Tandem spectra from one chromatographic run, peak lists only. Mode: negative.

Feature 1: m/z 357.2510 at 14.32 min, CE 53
91.9907 100
267.1483 65
187.9333 62
58.9741 47

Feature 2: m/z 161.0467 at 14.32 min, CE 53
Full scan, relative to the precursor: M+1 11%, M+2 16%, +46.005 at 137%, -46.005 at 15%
129.1380 100
90.9170 93
69.9295 78

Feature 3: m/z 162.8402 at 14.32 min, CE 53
91.9902 100
162.8405 86
140.2676 67
75.1050 64
106.8026 63

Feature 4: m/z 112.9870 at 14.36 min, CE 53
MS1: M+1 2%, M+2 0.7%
68.9958 100
112.9871 3

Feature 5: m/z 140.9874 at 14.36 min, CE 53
125.8878 100
91.9906 83
75.1069 75
68.0161 75

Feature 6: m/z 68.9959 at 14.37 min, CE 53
51.9069 100
63.6774 99
51.3223 89
56.5147 84
51.3733 80

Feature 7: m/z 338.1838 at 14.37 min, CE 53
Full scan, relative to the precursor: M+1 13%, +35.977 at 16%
110.0739 100
250.7826 81
81.0464 73
148.0644 69
92.9994 67
229.9697 65
62.9201 53
53.0468 50

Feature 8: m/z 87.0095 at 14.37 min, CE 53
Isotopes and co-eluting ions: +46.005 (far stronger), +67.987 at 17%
87.0098 100
62.7387 85
53.7994 79
52.6463 74
55.8041 71
66.3192 71

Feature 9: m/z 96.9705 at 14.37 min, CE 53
78.9595 100
79.9577 54
91.9930 8
84.9529 6
67.9683 6

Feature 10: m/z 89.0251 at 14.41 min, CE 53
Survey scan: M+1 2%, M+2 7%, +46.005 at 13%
89.0252 100
71.0141 3
66.8729 2
56.1454 2
50.1398 2

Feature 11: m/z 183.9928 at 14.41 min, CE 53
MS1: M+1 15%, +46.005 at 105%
68.9958 100
69.9994 39
113.9907 22
91.9927 16
112.9878 9
69.8810 7

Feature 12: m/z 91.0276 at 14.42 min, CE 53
75.9746 100
81.3021 95

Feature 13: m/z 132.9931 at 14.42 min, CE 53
115.0051 100
71.0141 77
68.9959 23
72.9933 22

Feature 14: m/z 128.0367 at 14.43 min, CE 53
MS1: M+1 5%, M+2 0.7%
91.9882 100
91.9941 92
84.9435 81
92.9521 51
89.0433 48
80.9001 46
66.0201 45
65.0288 37

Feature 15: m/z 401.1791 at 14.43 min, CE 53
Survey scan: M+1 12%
91.9919 100
61.9885 46
338.9547 35
305.1822 29
50.9341 26
265.9477 25
88.8724 24
83.1137 24

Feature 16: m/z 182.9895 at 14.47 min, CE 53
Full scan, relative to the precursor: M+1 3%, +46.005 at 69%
68.9958 100
112.9871 23

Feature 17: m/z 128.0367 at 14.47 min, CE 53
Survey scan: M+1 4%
128.0367 100
91.9899 8
90.4835 7
65.6526 6

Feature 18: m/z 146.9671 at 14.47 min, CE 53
61.9884 100

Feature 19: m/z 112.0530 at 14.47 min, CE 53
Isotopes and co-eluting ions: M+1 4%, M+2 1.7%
112.0531 100
91.9898 4
105.3258 3
108.6664 3
80.4685 3
59.9093 3

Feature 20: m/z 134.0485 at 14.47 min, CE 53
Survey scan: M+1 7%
134.0489 100
107.0375 36
53.6281 18
52.4342 18

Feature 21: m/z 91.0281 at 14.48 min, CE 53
50.6378 100
79.9703 91
58.3113 91
66.2773 88

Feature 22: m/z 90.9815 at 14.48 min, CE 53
86.4399 100
77.1284 97
54.4494 80

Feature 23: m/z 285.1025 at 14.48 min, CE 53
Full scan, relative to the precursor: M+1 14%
91.9920 100
239.1678 70
106.9788 56
124.9661 54

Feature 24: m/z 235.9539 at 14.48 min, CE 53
61.9884 100
91.9928 29
85.3766 17
122.6372 16
128.9941 14
104.5487 13
66.5908 12
68.1249 12
58.5774 11
51.3805 11

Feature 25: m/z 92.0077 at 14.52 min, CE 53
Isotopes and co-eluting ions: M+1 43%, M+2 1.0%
80.7299 100
54.7451 84

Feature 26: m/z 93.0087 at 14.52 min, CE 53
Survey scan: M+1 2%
65.9950 100
65.9986 91
83.0413 80
77.0000 77

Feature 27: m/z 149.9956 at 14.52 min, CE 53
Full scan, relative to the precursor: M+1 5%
91.9931 100
139.6444 83
136.2961 74
72.6843 73
53.5529 63
50.9731 62

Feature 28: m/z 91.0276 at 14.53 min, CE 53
83.8735 100
65.4482 94
53.9925 88
60.8142 88
63.6807 84
54.1603 77

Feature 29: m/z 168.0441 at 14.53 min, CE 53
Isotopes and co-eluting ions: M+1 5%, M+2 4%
78.9595 100
91.9907 5
99.8090 4
84.3543 4
131.7290 3
53.9592 3

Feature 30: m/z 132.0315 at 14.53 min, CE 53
88.0410 100
91.9897 79
91.9950 40
93.0077 34
86.8906 33
73.8917 31

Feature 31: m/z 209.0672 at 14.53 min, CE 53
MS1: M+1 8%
179.9072 100
162.8329 89
64.8727 86
79.7510 84
60.4830 74
51.4815 72
56.3140 69

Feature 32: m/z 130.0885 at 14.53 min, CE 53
61.9884 100
92.1162 30
95.0630 29
71.5272 28
85.6388 26
64.4837 25

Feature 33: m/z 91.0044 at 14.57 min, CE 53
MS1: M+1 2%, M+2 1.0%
56.8366 100
59.1817 85
72.7873 78
71.9683 75

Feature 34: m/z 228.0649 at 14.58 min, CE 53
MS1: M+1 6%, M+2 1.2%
68.9959 100
112.9870 27
182.9897 8
78.9594 6

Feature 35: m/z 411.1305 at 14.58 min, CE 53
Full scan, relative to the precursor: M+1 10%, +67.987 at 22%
78.9594 100
91.9904 20
315.3920 11
362.1911 10
56.9289 7
62.0462 7

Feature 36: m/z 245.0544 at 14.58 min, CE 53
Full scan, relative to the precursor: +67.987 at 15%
61.9884 100
91.9933 13
121.4347 13
90.2247 12
72.4842 12
68.8512 11
75.6890 10
75.9106 9
51.7388 9

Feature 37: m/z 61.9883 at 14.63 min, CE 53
61.9883 100

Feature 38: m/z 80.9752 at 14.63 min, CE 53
52.9748 100
66.5621 92
51.4887 79
51.0347 76

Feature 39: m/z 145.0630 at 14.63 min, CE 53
91.9913 100
139.6401 82
111.8343 79
96.2057 72
70.1968 68
68.9551 66
56.4201 57

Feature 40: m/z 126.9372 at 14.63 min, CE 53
82.9467 100
105.3173 25
82.9413 24
98.4272 21
80.5186 20
70.3585 20
74.9688 20
63.6763 19
50.8457 18

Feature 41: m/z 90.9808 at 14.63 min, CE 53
85.2569 100
81.5790 96
51.1927 92
57.4328 86
70.1050 81
50.7485 66

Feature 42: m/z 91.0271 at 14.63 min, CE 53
82.5436 100
50.8261 77
69.7384 68
59.6951 67

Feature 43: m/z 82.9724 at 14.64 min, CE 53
73.7143 100
64.2060 100

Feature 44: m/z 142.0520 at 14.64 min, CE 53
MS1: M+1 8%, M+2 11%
73.0404 100
98.9026 85

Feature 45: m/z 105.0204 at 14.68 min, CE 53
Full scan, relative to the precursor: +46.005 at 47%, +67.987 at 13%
59.0138 100
76.4229 22
69.9753 20
72.1430 19

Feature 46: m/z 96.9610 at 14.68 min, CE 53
96.9611 100
78.9595 48
79.9579 41
91.9903 10

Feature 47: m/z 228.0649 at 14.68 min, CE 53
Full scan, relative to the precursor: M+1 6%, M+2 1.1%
68.9957 100
69.9993 40
91.9909 26
78.9594 26
113.9901 14
80.9637 14
112.9869 11
169.8617 11

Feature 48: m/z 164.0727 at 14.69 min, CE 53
135.0235 100
98.8836 98
97.3654 91
53.5132 85

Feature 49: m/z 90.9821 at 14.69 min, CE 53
78.1617 100
76.1211 96
81.2881 96
72.3066 91
51.9477 87
62.2942 84
55.8151 78

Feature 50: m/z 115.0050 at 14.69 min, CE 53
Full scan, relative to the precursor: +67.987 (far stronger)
91.9929 100
91.9877 40
104.9751 31
97.0701 28
58.0202 27
87.9718 26
104.8793 26

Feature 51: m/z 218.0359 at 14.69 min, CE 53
78.9596 100
91.9900 70
126.5764 44
157.3702 44
106.4486 39
175.6115 39
98.0287 37
100.2221 37
69.2593 37
51.8267 36
50.8269 35

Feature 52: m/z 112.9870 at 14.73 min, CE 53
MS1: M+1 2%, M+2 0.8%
68.9959 100
112.9871 3

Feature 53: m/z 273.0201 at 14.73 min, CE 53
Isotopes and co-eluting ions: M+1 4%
68.9960 100
91.9929 23
195.1205 18
55.9740 17
93.0578 15
63.9423 12

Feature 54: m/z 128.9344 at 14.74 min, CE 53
84.9437 100
81.1875 34
63.2546 33
116.5737 32
120.9601 31
93.7687 31
66.1838 28
57.7657 27
52.0181 25

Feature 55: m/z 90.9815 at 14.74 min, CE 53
85.4440 100
68.8140 96
73.8553 93
80.7858 92
54.8106 92
51.7137 91
65.9096 89

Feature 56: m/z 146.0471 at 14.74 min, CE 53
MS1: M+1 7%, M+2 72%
91.9915 100
102.0576 70
138.8860 68
56.8910 50

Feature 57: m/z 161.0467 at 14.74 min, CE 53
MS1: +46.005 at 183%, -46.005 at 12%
120.6977 100
89.8750 97
112.9004 96
112.4040 84
76.8036 76
64.5844 72
61.2819 71

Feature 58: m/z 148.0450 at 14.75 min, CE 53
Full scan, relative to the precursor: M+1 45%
91.9911 100
79.8797 65
73.5138 56
95.6406 56
62.4356 54
70.5763 51
70.8096 51

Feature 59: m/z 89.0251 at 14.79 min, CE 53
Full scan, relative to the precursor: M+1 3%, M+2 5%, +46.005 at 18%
89.0252 100
71.0141 5
79.9179 2
87.0093 2
62.9478 2

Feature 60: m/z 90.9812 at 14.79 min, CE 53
78.3221 100
63.1095 94

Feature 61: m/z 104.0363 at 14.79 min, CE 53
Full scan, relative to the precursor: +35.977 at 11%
74.0251 100
104.0363 70
72.0094 29
87.8631 27
87.0691 27
91.9898 27
74.0185 25

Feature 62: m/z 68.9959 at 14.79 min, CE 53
52.8217 100

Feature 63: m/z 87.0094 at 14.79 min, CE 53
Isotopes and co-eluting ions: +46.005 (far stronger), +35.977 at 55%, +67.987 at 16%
50.5542 100
68.0855 100
67.3554 99
59.0503 96
64.3854 96

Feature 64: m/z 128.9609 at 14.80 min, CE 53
84.9436 100
51.4193 31
61.2937 30
79.7232 29
54.1633 28
66.4357 26

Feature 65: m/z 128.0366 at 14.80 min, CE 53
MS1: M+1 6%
61.9883 100
91.9920 57
107.4720 55
69.3459 45
52.3429 41
52.1780 40
50.6386 39

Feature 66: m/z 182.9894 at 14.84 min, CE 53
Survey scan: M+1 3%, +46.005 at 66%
68.9959 100
112.9871 24

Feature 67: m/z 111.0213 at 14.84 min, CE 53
111.0213 100
78.9594 48
83.5915 29
54.4266 28
97.9255 27

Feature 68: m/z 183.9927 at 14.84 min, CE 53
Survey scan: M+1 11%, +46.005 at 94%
68.9958 100
69.9995 64
91.9906 31
113.9903 31

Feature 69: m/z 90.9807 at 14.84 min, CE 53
51.1354 100
64.8011 89

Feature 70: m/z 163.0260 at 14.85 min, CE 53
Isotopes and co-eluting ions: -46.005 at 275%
81.5933 100
76.3668 95
91.9897 92
61.3712 92

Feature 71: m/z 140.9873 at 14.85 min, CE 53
91.9904 100
93.7134 66
112.3183 58
85.3324 51
56.6196 47
71.8498 46
80.1530 46
59.6868 45

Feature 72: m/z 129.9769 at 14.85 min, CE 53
61.9886 100
91.9919 33
88.1236 24
89.8817 23
59.9076 20

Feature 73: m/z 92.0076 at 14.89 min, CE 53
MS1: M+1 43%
54.4914 100
52.4187 92
50.4011 81

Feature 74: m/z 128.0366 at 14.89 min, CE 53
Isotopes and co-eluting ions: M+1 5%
128.0368 100
85.0219 5
51.0374 4

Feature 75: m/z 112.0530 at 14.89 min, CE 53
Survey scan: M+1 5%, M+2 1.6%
112.0529 100
91.9936 4
83.0252 3
67.9094 2

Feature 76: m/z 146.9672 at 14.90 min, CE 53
61.9883 100
66.1249 4
56.0468 4
79.7104 4
56.5555 4
139.3939 4
88.5862 4
56.5525 3
53.2703 3
54.3479 3

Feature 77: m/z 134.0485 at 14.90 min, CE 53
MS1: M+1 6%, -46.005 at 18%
134.0489 100
116.0082 33
107.0376 28
79.0222 16
54.9901 16
52.0644 14

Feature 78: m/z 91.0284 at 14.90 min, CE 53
79.4759 100
62.9119 89
60.7076 88
50.8419 76

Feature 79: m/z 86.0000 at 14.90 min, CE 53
86.0003 100
66.7307 29
81.2951 28

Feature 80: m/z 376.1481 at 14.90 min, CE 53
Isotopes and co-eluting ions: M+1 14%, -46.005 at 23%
273.8435 100
87.0571 100
109.1213 86
241.7816 83
56.0134 65

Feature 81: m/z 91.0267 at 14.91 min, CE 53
74.1540 100
82.9091 95
55.2654 77

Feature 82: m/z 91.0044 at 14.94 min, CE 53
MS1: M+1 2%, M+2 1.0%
71.0992 100

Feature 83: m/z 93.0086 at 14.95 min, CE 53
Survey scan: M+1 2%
69.5053 100
74.5195 98
59.6877 92

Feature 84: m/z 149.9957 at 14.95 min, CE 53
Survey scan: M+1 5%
91.9903 100
149.9963 97
126.0076 79
57.0833 65
50.0191 58

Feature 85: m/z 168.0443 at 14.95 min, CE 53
78.9594 100

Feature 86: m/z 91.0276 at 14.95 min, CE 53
51.3578 100
58.9994 96
53.6287 89
68.5909 87
63.6600 83

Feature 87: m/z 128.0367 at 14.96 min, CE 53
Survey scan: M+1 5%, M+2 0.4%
84.9439 100
110.9277 38
126.0572 37
65.0852 36

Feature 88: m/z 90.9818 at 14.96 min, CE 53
86.8999 100
64.6633 98
74.8643 96
68.8103 96
51.8219 86

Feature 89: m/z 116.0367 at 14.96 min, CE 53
70.5462 100
54.7242 84

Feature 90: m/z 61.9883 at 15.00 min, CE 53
61.9883 100

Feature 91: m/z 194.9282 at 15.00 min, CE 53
96.9610 100
79.9577 14

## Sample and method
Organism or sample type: Mus musculus
Acquired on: Thermo Q Exactive Orbitrap
Study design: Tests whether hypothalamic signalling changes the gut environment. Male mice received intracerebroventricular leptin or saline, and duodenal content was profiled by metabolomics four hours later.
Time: 4 h after injection
Material: duodenum intestinal content
Dose: 3 µg per mouse
Treatment: intracerebroventricular leptin
This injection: treatment group: Leptin
Dataset: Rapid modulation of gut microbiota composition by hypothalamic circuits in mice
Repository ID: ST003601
